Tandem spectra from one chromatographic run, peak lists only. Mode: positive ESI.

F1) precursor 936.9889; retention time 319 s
50-100% | 120.0780 136.0724
15-50% | 70.0643 86.0941 101.0694 104.0512 129.0991 169.1299 173.1264 183.1440 187.1406 197.1238 198.1207 211.1403 215.1347 216.0929 217.1285 226.1137 231.0952 231.1645 245.1220 258.1011 278.1429 292.1231 296.1548 326.1659 328.1597 367.2230 395.2181 673.3118 730.9355
0-15% | 84.0427 181.0939 323.1677 526.2610 615.8580

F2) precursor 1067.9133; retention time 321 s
50-100% | 120.0785 136.0727 169.1305 187.1409 197.1242
15-50% | 86.0942 101.0686 110.0698 173.1262 183.1459 211.1395 215.1340 217.1275 226.1159 231.1650 245.1222 292.1219 296.1541 296.1870 310.2057 326.1652 340.1536 367.2279 395.2216 421.1665 441.2996 524.3069 526.2582 615.8596 616.3548 673.3190 730.9361 731.4403 1020.5682 1034.5913 1052.6024

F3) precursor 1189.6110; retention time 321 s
50-100% | 120.0786 136.0722 169.1291 217.1301 231.1652 526.2587 730.9390 840.4649
15-50% | 86.0947 173.1246 183.1460 197.1245 201.1197 211.1417 226.1137 245.1234 261.0834 278.1417 292.1242 296.1537 302.1653 323.1664 326.1631 367.2274 392.1857 395.2229 410.1939 421.1650 441.2986 491.2543 509.2602 622.3413 673.3210 731.4369 1151.6747 1152.6719

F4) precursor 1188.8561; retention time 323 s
50-100% | 120.0785 136.0726 197.1243 217.1292 231.1653
15-50% | 86.0947 169.1301 173.1253 183.1450 201.1201 211.1389 216.0932 226.1151 233.0907 245.1236 258.1018 296.1533 323.1621 326.1662 367.2255 392.1846 395.2185 410.1960 421.1642 441.3003 526.2575 615.8577 616.3593 673.3207 730.9399 731.4354 731.9386 840.4651 1094.6476 1151.6718 1152.6780

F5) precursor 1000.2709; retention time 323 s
50-100% | 120.0783 136.0726
15-50% | 70.0636 86.0946 101.0696 129.0991 169.1310 173.1234 183.1468 187.1398 195.1072 197.1235 211.1412 215.1358 216.0934 217.1307 226.1130 231.1672 245.1219 258.1031 278.1454 292.1218 296.1569 323.1667 326.1644 328.1590 354.2043 367.2287 395.2162 441.2986 526.2498 615.8567 673.3210 730.9380 731.4332 742.3586

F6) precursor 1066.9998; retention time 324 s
50-100% | 120.0779 136.0722 245.1230
15-50% | 70.0645 86.0942 129.0995 169.1304 173.1233 183.1446 185.0885 187.1404 197.1246 211.1385 215.1336 217.1295 226.1137 231.1669 233.0902 258.1044 261.0848 292.1222 296.1539 310.2067 326.1642 328.1578 367.2267 377.2090 395.2197 421.1633 441.2953 526.2575 615.8603 673.3264 730.9402 731.4420 1034.5941

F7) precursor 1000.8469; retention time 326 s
50-100% | 120.0781 136.0726
15-50% | 70.0652 86.0949 101.0692 169.1299 173.1245 183.1462 187.1408 197.1268 201.1195 211.1416 215.1352 216.0937 217.1285 226.1134 227.0994 231.1659 258.1046 278.1467 284.1583 292.1219 296.1522 298.1687 326.1652 340.1576 367.2276 395.2202 410.1951 421.1624 524.3071 526.2578 730.9339 731.4449 742.3523 742.8608

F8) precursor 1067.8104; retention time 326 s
50-100% | 120.0783 136.0731 169.1305 217.1295 233.0907
15-50% | 86.0948 101.0683 173.1252 183.1467 185.0888 187.1398 197.1247 201.1202 211.1394 226.1139 226.1515 231.1654 245.1243 261.0878 278.1414 292.1241 296.1533 300.1844 310.2076 326.1662 367.2275 377.2093 395.2209 421.1616 441.3011 526.2629 615.8622 730.9330 731.4371 1032.5867 1034.5930

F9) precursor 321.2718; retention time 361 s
50-100% | 209.1488
0-15% | 127.0708 139.0712 210.1505 321.2763

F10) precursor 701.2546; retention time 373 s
50-100% | 701.2565
15-50% | 399.1204
0-15% | 127.0382 197.0814 209.0381 237.0715 325.1211 326.1272 339.0990 343.1323 400.1258 427.1495 641.2317 643.9907

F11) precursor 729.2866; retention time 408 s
50-100% | 729.2930
15-50% | 427.1567
0-15% | 197.0809 237.0723 325.1298 343.1340 367.1391 385.1481 386.1585 428.1658 429.1699 444.4630

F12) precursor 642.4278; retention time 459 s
50-100% | 89.0598 133.0864 177.1136
15-50% | 131.0700 144.0762 155.0997 166.0923 333.1927 527.1561 639.4066 640.4098
0-15% | 85.1034 117.0895 161.1181 210.1162 377.2087

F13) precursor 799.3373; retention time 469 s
50-100% | 799.3398
0-15% | 133.0865 177.1152 197.0757 237.0710 239.0931 307.2611 309.2754 367.1338 368.1324 385.1475 395.1722 427.1640 455.1882 493.3898 494.3918 711.2781

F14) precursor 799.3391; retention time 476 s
50-100% | 799.3409
0-15% | 89.0625 133.0855 307.2628 309.2796 310.2967 427.1558 428.1680 455.1882 456.1935 493.3882 711.2843

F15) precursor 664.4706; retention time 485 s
50-100% | 664.4694
15-50% | 309.2791 622.0340
0-15% | 133.0877 177.1096 184.0767 247.2466 310.2859 365.1126 437.2420 481.2675 525.2971 569.3192 613.3495

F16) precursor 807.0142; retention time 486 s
50-100% | 309.2807
15-50% | 133.0872 177.1139 310.2852
0-15% | 89.0613 243.1214 265.2553 349.1889 437.2401 481.2677 481.3488 525.2981 569.3199 613.3383 689.2169

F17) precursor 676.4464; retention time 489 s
50-100% | 184.0748
15-50% | 309.2805
0-15% | 133.0884 185.0766 310.2850 349.1811 437.2386 525.2880 569.3236

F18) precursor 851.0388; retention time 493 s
50-100% | 309.2823
15-50% | 133.0859 310.2840
0-15% | 89.0658 177.1132 199.1349 463.2524 481.2661 848.5209 851.0301

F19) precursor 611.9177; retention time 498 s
50-100% | 133.0853 144.0797 166.0897
15-50% | 89.0609 113.0622 124.0796 177.1119 221.1402 333.1961

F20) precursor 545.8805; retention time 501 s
50-100% | 89.0604 133.0848
15-50% | 144.0770 177.1150 221.1400 333.1926 377.2184

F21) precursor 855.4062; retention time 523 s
50-100% | 855.4039
15-50% | 311.2969
0-15% | 89.0614 133.0877 197.0833 199.1294 219.0666 307.1147 309.2803 413.1795 465.2023 483.2270 689.2131 785.1103 851.2629 851.5202 852.0340 852.2698 853.2825

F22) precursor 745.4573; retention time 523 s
50-100% | 199.1345 309.2818
15-50% | 310.2831 311.2958 689.2158
0-15% | 87.0457 109.1023 121.1000 133.0855 177.1130 200.1414 265.2523 312.3008 437.2434 481.2654 525.2957 569.3226 613.3470 741.9609 742.4660 743.4428

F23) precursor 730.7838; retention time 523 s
50-100% | 199.1357 309.2812
15-50% | 133.0872 310.2905
0-15% | 89.0613 109.1026 135.1234 181.1235 200.1415 265.2594 311.2892 437.2384 481.2599 525.2880 569.3214 657.3860 729.1133

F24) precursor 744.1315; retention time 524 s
50-100% | 199.1354 309.2829
15-50% | 133.0864 310.2838
0-15% | 87.0455 89.0635 109.1036 135.1163 144.0788 173.1175 177.1152 200.1341 247.2446 265.2530 311.2980 312.3012 393.2122 437.2385 525.2849 527.1644 547.3199 569.3208 613.3442 657.3704 689.2219 701.4967 741.4588 741.9657 742.4600

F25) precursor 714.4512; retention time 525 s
50-100% | 199.1350 309.2829
15-50% | 133.0867 310.2857
0-15% | 89.0612 107.0881 109.0993 149.1336 151.1538 173.1190 199.0931 200.1386 221.1408 265.2563 309.2404 311.2947 481.2719 525.3014 569.3212 613.3470 635.3473 679.3783

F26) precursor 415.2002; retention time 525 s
50-100% | 169.0507 197.0834
15-50% | 109.0299 127.0399
0-15% | 170.0543 198.0866

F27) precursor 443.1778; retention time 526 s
50-100% | 197.0826
0-15% | 109.0296 127.0410 198.0859 267.1255

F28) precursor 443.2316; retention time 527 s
50-100% | 197.0827
0-15% | 109.0294 127.0398 198.0854

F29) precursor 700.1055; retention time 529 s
50-100% | 199.1344 309.2815
15-50% | 133.0881 310.2849
0-15% | 89.0616 95.0864 109.1023 121.1013 155.1081 177.1102 200.1378 265.2528 305.1553 481.2646 525.2966 569.3231 613.3407 635.3755

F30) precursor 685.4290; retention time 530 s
50-100% | 199.1349 309.2821
15-50% | 310.2864
0-15% | 83.0862 89.0613 109.1016 133.0883 145.0522 177.1136 200.1399 393.2204 481.2713 509.1580 525.3016 526.2960 527.1599 569.3184 613.3436

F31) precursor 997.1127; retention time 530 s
50-100% | 199.1348 309.2825 997.1130
15-50% | 310.2832
0-15% | 89.0614 133.0874 177.1142 200.1381 305.1597 311.2888 481.2663 525.2895 569.3145 994.1298 994.6335 995.1362

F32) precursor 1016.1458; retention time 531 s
50-100% | 199.1349 309.2814
15-50% | 133.0870 310.2862
0-15% | 89.0614 177.1134 200.1383 1016.1403

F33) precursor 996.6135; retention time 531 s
50-100% | 199.1351 309.2819 996.6109
15-50% | 310.2856
0-15% | 109.1032 133.0868 177.1152 200.1390 481.2668 525.2905 569.3215 994.1257 994.6309

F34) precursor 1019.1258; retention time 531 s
50-100% | 309.2818 1019.1273
15-50% | 199.1353 310.2852
0-15% | 89.0605 133.0875 177.1125 200.1378 481.2647 503.2863 525.2893 569.3201 996.6107 1016.1481 1016.6478 1017.1448

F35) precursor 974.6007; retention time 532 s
50-100% | 199.1349 309.2821 974.5963
15-50% | 310.2863
0-15% | 89.0605 109.1027 133.0873 177.1138 200.1387 265.2562 525.2928 569.3224 972.1144 972.6178

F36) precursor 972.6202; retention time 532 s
50-100% | 199.1349 309.2818
15-50% | 310.2851
0-15% | 89.0606 133.0869 177.1146 200.1376 265.2550 525.2921 569.3191 972.6208

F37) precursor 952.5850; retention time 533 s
50-100% | 199.1352 309.2820 952.5833
15-50% | 310.2853
0-15% | 109.1019 133.0873 177.1133 200.1381 265.2541 481.2671 525.2917 569.3168 613.3459 950.1034 950.6041

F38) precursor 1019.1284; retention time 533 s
50-100% | 199.1351 309.2819 1019.1245
15-50% | 310.2852
0-15% | 133.0870 177.1129 200.1398 569.3155 952.5791 953.0829 996.6095 997.1116 1016.1339 1016.6451 1017.1428

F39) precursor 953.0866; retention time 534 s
50-100% | 309.2819 953.0857
15-50% | 199.1348
0-15% | 89.0613 109.1026 133.0878 200.1385 265.2553 310.2854 481.2651 525.2966 950.0991 950.6060 951.1077

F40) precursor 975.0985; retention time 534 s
50-100% | 309.2823 975.0986
15-50% | 199.1345
0-15% | 89.0603 133.0877 177.1128 200.1384 265.2538 310.2857 481.2688 525.2915 569.3271 952.5803 953.0845 972.1157 972.6152 973.1146

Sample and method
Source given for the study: food fermentation metagenome
Instrument: maXis
Preparation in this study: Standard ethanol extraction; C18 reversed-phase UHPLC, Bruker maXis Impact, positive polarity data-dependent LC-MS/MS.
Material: Yogurt_plain_NS_as_to_type_of_milk
Extract: ethanol
Dose: 14 uL injection
Food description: yogurt sample; oikos; Costco
Method: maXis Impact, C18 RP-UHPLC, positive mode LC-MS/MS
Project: GFOP - Food - Plate4 fermented
MassIVE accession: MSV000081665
